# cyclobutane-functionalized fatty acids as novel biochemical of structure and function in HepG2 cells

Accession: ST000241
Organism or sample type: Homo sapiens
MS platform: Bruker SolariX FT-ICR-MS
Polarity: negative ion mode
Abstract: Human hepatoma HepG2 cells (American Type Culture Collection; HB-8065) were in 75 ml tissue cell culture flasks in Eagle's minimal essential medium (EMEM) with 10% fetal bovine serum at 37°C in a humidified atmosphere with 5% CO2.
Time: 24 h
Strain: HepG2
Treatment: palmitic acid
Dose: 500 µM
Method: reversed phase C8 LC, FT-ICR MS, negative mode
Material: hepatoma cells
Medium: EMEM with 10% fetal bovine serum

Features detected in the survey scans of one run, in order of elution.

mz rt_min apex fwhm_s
827.083 31.87 1.1e5 10
259.193 31.94 6.6e4 6
740.507 31.97 9.6e4 17
718.524 31.99 9.9e4 9
806.572 32.06 9.1e4 8
259.193 32.06 6.1e4 4
777.548 32.08 8.8e4 6
827.084 32.11 1.3e5 15
714.493 32.12 7.0e4 5
829.559 32.17 9.9e4 6
649.826 32.18 8.5e4 11
844.510 32.27 1.1e5 16
259.193 32.27 5.7e4 8
829.559 32.41 1.1e5 19
844.510 32.41 8.8e4 9
671.069 32.44 9.8e4 9
766.522 32.47 1.1e5 20
776.498 32.48 8.0e4 7
806.572 32.50 1.0e5 15
742.523 32.50 9.0e4 12
459.197 32.53 7.0e4 8
716.508 32.56 1.1e5 26
777.548 32.57 8.9e4 6
714.492 32.57 8.6e4 8
794.519 32.60 1.0e5 10
259.193 32.66 5.9e4 10
827.084 32.77 1.1e5 30
671.069 32.84 9.2e4 7
766.521 32.87 1.1e5 14
844.512 32.88 1.0e5 14
459.197 32.99 8.4e4 6
806.573 33.12 1.1e5 33
794.521 33.17 8.0e4 13
718.524 33.20 9.6e4 12
259.193 33.21 5.9e4 11
766.522 33.23 1.1e5 36
827.085 33.23 1.0e5 35
857.653 33.23 9.5e4 8
742.523 33.26 9.0e4 9
764.507 33.26 8.3e4 4
671.068 33.38 1.1e5 5
779.534 33.51 8.6e4 7
776.498 33.51 8.0e4 6
844.511 33.62 1.0e5 17
827.083 33.68 8.4e4 6
766.522 33.73 1.1e5 5
748.553 33.76 9.4e4 8
776.555 33.76 8.3e4 7
718.524 33.78 9.0e4 12
742.522 33.79 1.1e5 16
648.985 33.79 6.5e4 7
714.492 33.81 7.8e4 10
738.492 33.87 8.4e4 6
766.521 33.93 1.2e5 14
806.571 34.00 1.3e5 20
738.492 34.05 9.2e4 10
718.525 34.06 7.4e4 5
259.193 34.06 5.2e4 9
794.519 34.08 7.3e4 10
827.083 34.09 1.0e5 13
857.653 34.17 1.1e5 4
671.069 34.24 1.1e5 13
742.524 34.24 9.1e4 14
776.545 34.41 1.2e5 6
766.522 34.56 1.3e5 6
857.654 34.59 1.2e5 13
750.512 34.67 1.2e5 19
747.549 34.81 8.4e4 7
671.069 34.88 7.9e4 8
750.513 34.97 1.1e5 10
740.507 34.99 8.7e4 11
714.495 35.00 6.1e4 7
776.545 35.05 1.3e5 6
827.083 35.11 1.0e5 5
714.492 35.18 1.2e5 13
716.508 35.23 8.0e4 12
794.520 35.33 1.1e5 6
671.068 35.35 9.4e4 21
779.535 35.36 8.4e4 5
716.508 35.44 1.0e5 12
857.653 35.45 1.1e5 14
714.492 35.45 7.4e4 4
827.085 35.45 6.9e4 4
844.511 35.50 8.6e4 8
766.522 35.70 1.1e5 42
819.530 35.70 9.5e4 4
738.492 35.75 1.1e5 13
459.196 35.75 5.4e4 7
827.084 35.78 1.3e5 8
747.550 35.82 9.7e4 19
716.510 35.82 8.6e4 8
740.508 35.85 8.2e4 6
671.069 35.88 1.2e5 30
857.653 35.96 7.8e4 9
806.572 36.15 8.9e4 14
857.654 36.44 1.0e5 4
740.508 36.45 8.2e4 6
766.499 36.50 1.3e5 8
747.549 36.53 1.1e5 5
827.084 36.56 9.5e4 17
671.069 36.61 1.2e5 8
738.492 36.63 1.0e5 12
819.531 36.63 7.3e4 9
766.523 36.90 1.2e5 49
738.491 36.90 7.9e4 21
671.068 36.93 1.2e5 13
806.573 36.94 7.0e4 7
747.550 36.97 7.4e4 13
766.522 37.15 1.2e5 20
794.519 37.21 1.0e5 12
857.654 37.26 9.4e4 9
776.545 37.30 1.2e5 16
819.530 37.33 1.0e5 20
714.492 37.38 8.6e4 11
764.504 37.39 7.2e4 5
806.573 37.42 7.6e4 11
671.069 37.48 1.1e5 11
827.084 37.50 1.0e5 30
870.524 37.50 9.6e4 20
649.046 37.60 7.6e4 7
738.491 37.73 1.3e5 21
714.493 37.82 8.4e4 5
857.653 37.84 8.4e4 14
738.492 37.85 1.1e5 4
764.506 37.87 8.1e4 8
845.513 37.88 8.3e4 12
749.564 37.91 6.3e4 5
776.545 37.99 1.1e5 12
857.650 38.05 9.8e4 6
716.508 38.11 9.3e4 6
750.513 38.14 1.3e5 13
766.522 38.14 1.2e5 31
714.493 38.18 8.9e4 8
742.523 38.21 1.0e5 12
806.572 38.27 7.9e4 6
845.514 38.33 9.1e4 9
764.506 38.35 9.6e4 4
750.513 38.42 9.3e4 13
740.508 38.44 7.8e4 17
827.084 38.63 1.3e5 64
870.525 38.69 9.7e4 8
1371.869 38.70 1.3e5 10
766.522 38.70 1.1e5 18
738.492 38.81 9.5e4 6
1344.852 39.02 1.2e5 8
794.521 39.02 7.7e4 9
776.508 39.05 1.3e5 16
857.653 39.05 1.2e5 19
764.506 39.08 1.1e5 18
742.522 39.08 1.0e5 13
845.513 39.08 9.3e4 6
845.515 39.30 1.1e5 7
776.508 39.33 1.2e5 43
671.068 39.38 1.2e5 20
857.653 39.39 1.2e5 11
819.530 39.39 9.0e4 11
1370.866 39.48 1.1e5 5
714.493 39.48 7.5e4 6
827.086 39.48 7.2e4 13
750.512 39.52 1.3e5 37
857.653 39.55 1.2e5 16
845.515 39.66 7.1e4 7
716.509 39.73 8.8e4 7
767.525 39.73 8.1e4 8
714.494 39.75 7.0e4 8
804.547 40.00 1.3e5 17
776.508 40.03 1.1e5 39
793.516 40.06 1.3e5 48
827.084 40.06 1.2e5 4
1371.877 40.12 1.2e5 12
764.506 40.18 1.2e5 7
1425.906 40.32 1.3e5 18
742.523 40.32 1.1e5 18
776.545 40.32 1.1e5 6
747.549 40.32 7.2e4 9
671.069 40.35 1.1e5 27
861.500 40.38 7.5e4 8
740.508 40.39 1.1e5 10
750.512 40.42 8.4e4 9
806.572 40.45 8.4e4 7
766.522 40.47 1.3e5 17
870.525 40.47 1.2e5 6
764.505 40.55 1.2e5 5
767.527 40.57 7.7e4 11
857.653 40.69 1.3e5 21
776.545 40.72 9.9e4 11
750.511 40.78 8.6e4 12
766.522 40.81 1.3e5 22
740.508 40.81 1.1e5 21
764.507 40.87 1.1e5 11
1400.902 40.94 9.7e4 6
747.549 40.94 9.1e4 13
793.516 40.94 8.0e4 6
845.514 40.96 1.1e5 17
776.508 40.99 1.0e5 25
828.086 41.00 7.7e4 8
649.596 41.05 7.5e4 8
827.084 41.06 1.1e5 30
739.496 41.09 7.1e4 10
776.508 41.17 8.4e4 4
